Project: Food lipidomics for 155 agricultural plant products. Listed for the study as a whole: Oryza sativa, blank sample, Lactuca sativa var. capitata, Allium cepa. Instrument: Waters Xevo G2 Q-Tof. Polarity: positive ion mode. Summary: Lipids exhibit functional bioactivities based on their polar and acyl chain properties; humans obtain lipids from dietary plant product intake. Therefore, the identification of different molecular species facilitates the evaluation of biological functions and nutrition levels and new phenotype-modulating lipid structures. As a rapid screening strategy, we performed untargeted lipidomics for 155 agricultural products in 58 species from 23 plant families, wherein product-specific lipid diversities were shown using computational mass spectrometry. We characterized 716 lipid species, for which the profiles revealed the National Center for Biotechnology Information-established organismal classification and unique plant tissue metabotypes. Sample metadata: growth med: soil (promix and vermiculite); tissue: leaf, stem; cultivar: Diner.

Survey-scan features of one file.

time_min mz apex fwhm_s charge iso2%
0.45 574.356 3.0e2 3 - -
0.45 197.001 8.3e2 7 - -
0.45 149.022 5.7e2 2 - -
0.45 155.976 5.6e2 2 - -
0.46 118.086 4.1e2 2 - -
0.46 195.146 4.3e2 2 - -
0.47 188.958 8.4e2 3 - -
0.47 195.137 4.9e2 3 - -
0.47 258.121 3.6e2 2 - -
0.48 275.190 3.8e2 1 - -
0.48 391.285 3.7e2 2 - -
0.48 291.191 5.8e2 2 - -
0.48 196.992 4.7e2 2 - -
0.48 293.209 5.1e2 3 - -
0.48 423.275 3.2e2 1 - -
0.49 291.198 4.1e2 2 - -
0.49 235.165 3.2e2 4 - -
0.49 199.133 8.8e2 5 - -
0.50 574.333 5.0e2 1 - -
0.50 190.958 6.8e2 9 - -
0.50 146.981 6.1e2 8 - -
0.51 270.207 1.1e3 1 - -
0.51 193.123 5.6e2 3 - -
0.51 197.002 1.0e3 3 - -
0.51 171.145 3.1e2 2 - -
0.52 144.983 1.4e3 8 - -
0.52 255.160 8.3e2 4 - -
0.52 192.139 3.9e2 2 - -
0.52 103.958 4.2e2 1 - -
0.52 228.198 3.5e2 2 - -
0.53 149.932 8.0e2 16 - -
0.53 539.296 4.6e2 3 - -
0.54 271.207 6.0e2 2 - -
0.54 181.120 5.3e2 2 - -
0.54 188.961 7.9e2 2 - -
0.54 255.156 5.8e2 4 - -
0.55 204.140 5.5e2 3 - -
0.56 616.342 4.9e2 5 - -
0.57 283.179 6.1e2 3 - -
0.57 249.204 1.1e3 3 - -
0.57 118.087 3.4e2 3 - -
0.57 193.118 3.2e2 4 - -
0.59 185.105 8.3e2 4 - -
0.59 617.341 4.7e2 2 - -
0.60 276.201 4.1e2 8 - -
0.61 225.196 1.4e3 4 - -
0.61 271.206 4.0e2 4 - -
0.62 184.100 8.1e2 8 - -
0.63 185.108 1.4e3 5 1 -
0.63 170.131 5.0e2 4 - -
0.65 172.164 3.4e2 4 - -
0.67 182.983 4.9e2 10 - -
0.68 225.200 8.1e2 2 - -
0.70 149.022 5.4e2 3 - -
0.70 171.148 3.8e2 4 - -
0.70 118.090 4.6e2 4 - -
0.71 213.148 8.8e2 5 - -
0.72 190.959 7.3e2 3 - -
0.72 170.128 4.9e2 9 - -
0.72 146.982 4.2e2 7 - -
0.72 149.026 3.7e2 1 - -
0.73 197.001 9.4e2 7 - -
0.73 181.123 5.8e2 8 - -
0.76 257.167 5.0e2 4 - -
0.77 218.154 1.5e3 6 - -
0.77 185.112 7.3e2 3 - -
0.77 228.067 3.7e2 5 - -
0.78 149.930 7.3e2 3 - -
0.80 184.102 5.3e2 6 - -
0.80 118.087 3.8e2 9 - -
0.82 288.291 1.0e3 9 - -
0.82 155.974 5.4e2 5 - -
0.83 185.102 4.0e2 3 - -
0.85 207.162 3.2e2 3 - -
0.87 170.127 4.5e2 7 - -
0.88 181.120 6.8e2 3 - -
0.88 153.126 4.5e2 2 - -
0.88 351.253 3.0e2 1 - -
0.88 215.028 3.0e2 4 - -
0.88 147.932 8.9e2 23 - -
0.88 198.185 3.3e2 1 - -
0.88 325.237 4.0e2 4 - -
0.89 182.986 4.2e2 6 - -
0.89 135.115 4.9e2 2 - -
0.89 171.149 4.7e2 5 - -
0.90 181.123 1.2e3 4 - -
0.90 135.118 4.0e2 3 - -
0.90 209.187 3.1e2 2 - -
0.91 279.156 3.3e2 2 - -
0.92 210.183 5.0e2 2 - -
0.92 269.206 4.3e2 1 - -
0.93 146.980 5.9e2 3 - -
0.93 325.247 3.1e2 2 - -
0.94 269.167 3.7e2 2 - -
0.94 220.172 8.1e2 3 - -
0.94 228.170 5.3e2 2 - -
0.94 149.021 3.7e2 2 - -
0.95 118.086 3.9e2 2 - -
0.95 188.960 7.7e2 8 - -
0.96 181.122 9.6e2 3 1 -
0.96 182.983 4.1e2 6 - -
0.96 203.107 4.7e2 3 - -
0.97 144.983 1.0e3 3 - -
0.97 170.135 3.8e2 2 - -
0.99 149.928 9.8e2 2 - -
0.99 294.207 1.2e3 4 - -
1.00 221.118 1.5e3 8 - -
1.00 220.170 1.3e3 3 - -
1.01 170.130 4.5e2 6 - -
1.01 149.936 6.1e2 4 - -
1.02 188.961 8.2e2 6 - -
1.03 199.168 3.1e2 2 - -
1.05 141.964 3.4e2 1 - -
1.07 297.194 3.5e2 1 - -
1.08 171.148 3.1e2 2 - -
1.08 327.236 5.6e2 2 - -
1.08 235.163 3.8e2 3 - -
1.09 207.153 4.4e2 1 - -
1.09 199.178 3.5e2 3 - -
1.09 599.412 3.3e2 2 - -
1.10 146.982 5.7e2 7 - -
1.11 269.202 7.4e2 5 - -
1.11 375.243 5.5e2 1 1 -
1.11 188.953 5.2e2 2 - -
1.11 219.176 7.8e2 6 - -
1.12 277.216 9.8e2 2 - -
1.12 374.235 5.9e2 4 - -
1.13 297.199 1.1e3 4 - -
1.13 599.404 6.0e2 5 - -
1.13 391.265 5.2e2 4 - -
1.13 155.974 3.9e2 3 - -
1.13 316.324 3.2e2 3 - -
1.14 146.984 3.7e2 2 - -
1.14 197.037 3.6e2 2 - -
1.15 146.980 6.9e2 1 - -
1.15 182.987 4.1e2 2 - -
1.15 966.500 5.5e2 2 - -
1.15 391.287 4.5e2 2 - -
1.15 215.028 4.1e2 1 - -
1.16 966.774 3.6e2 2 - -
1.17 188.958 1.3e3 4 - -
1.17 235.170 3.3e2 6 - -
1.17 251.201 5.2e2 1 - -
1.17 316.282 1.4e3 2 - -
1.17 275.201 8.2e2 3 - -
1.17 118.089 3.8e2 4 - -
1.18 144.986 8.6e2 4 - -
1.18 155.981 3.1e2 2 - -
1.18 190.955 9.9e2 3 - -
1.18 218.156 5.9e2 4 - -
1.18 966.016 5.7e2 3 - -
1.18 966.257 5.4e2 2 2 -
1.19 171.149 4.1e2 5 - -
1.19 391.276 6.6e2 1 - -
1.19 219.180 4.6e2 2 - -
1.19 269.204 3.7e2 1 - -
1.20 241.199 3.2e2 2 - -
1.20 170.126 5.1e2 2 - -
1.20 155.973 3.4e2 2 - -
1.21 267.173 3.9e2 2 - -
1.21 310.121 1.0e3 4 - -
1.22 190.960 1.0e3 9 - -
1.23 311.125 3.1e2 2 - -
1.23 200.201 7.6e2 7 - -
1.23 326.141 4.4e2 2 - -
1.23 205.078 3.2e2 1 - -
1.24 322.285 7.6e2 5 1 -
1.24 241.207 6.0e2 1 - -
1.24 155.976 5.3e2 2 - -
1.24 1288.352 3.5e2 6 - -
1.24 144.984 8.1e2 14 - -
1.24 520.324 3.6e2 2 - -
1.25 161.065 1.4e3 6 - -
1.25 966.271 7.7e2 2 - -
1.25 331.106 5.6e2 2 - -
1.25 167.034 3.4e2 2 - -
1.25 207.053 5.0e2 3 - -
1.25 293.214 3.6e2 2 - -
1.26 267.175 9.2e2 5 - -
1.26 171.152 3.6e2 4 - -
1.26 311.116 8.2e2 4 - -
1.26 188.960 7.9e2 7 - -
1.26 205.087 1.3e3 5 - -
1.26 200.204 8.2e2 2 - -
1.26 150.030 6.7e2 5 - -
1.26 966.008 6.1e2 5 2 -
1.27 476.288 3.3e2 2 - -
1.28 170.132 5.8e2 5 - -
1.28 301.137 3.4e2 2 - -
1.29 966.260 6.1e2 2 - -
1.29 191.071 3.9e2 6 - -
1.29 265.145 9.6e2 4 - -
1.29 118.089 4.0e2 5 - -
1.29 209.084 1.4e3 5 - -
1.29 282.164 6.4e2 2 - -
1.30 209.081 1.3e3 4 - -
1.30 961.749 3.7e2 2 - -
1.30 298.273 3.1e2 2 - -
1.30 966.022 5.5e2 2 1 -
1.30 326.139 3.9e2 2 - -
